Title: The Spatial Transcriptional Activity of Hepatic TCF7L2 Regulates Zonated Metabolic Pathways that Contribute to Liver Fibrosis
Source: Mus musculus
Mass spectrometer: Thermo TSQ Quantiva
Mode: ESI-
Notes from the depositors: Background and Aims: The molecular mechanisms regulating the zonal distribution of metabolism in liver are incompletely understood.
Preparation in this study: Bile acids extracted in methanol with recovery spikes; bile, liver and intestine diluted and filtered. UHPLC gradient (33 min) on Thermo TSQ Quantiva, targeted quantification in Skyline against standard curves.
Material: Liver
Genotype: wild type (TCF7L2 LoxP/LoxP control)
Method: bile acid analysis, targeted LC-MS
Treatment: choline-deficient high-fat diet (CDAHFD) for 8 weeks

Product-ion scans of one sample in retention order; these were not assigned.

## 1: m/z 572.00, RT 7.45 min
572.000:100

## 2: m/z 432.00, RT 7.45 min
432.000:100

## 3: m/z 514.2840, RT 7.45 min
514.284:100

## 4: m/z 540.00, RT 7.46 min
540.000:100

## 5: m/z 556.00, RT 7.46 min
556.000:100

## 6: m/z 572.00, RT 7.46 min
572.000:100

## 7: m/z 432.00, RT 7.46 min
432.000:100

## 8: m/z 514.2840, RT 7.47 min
514.284:100

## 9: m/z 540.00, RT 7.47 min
540.000:100

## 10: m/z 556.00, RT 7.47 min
556.000:100

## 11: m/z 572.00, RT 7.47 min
572.000:100

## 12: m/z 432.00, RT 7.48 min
432.000:100
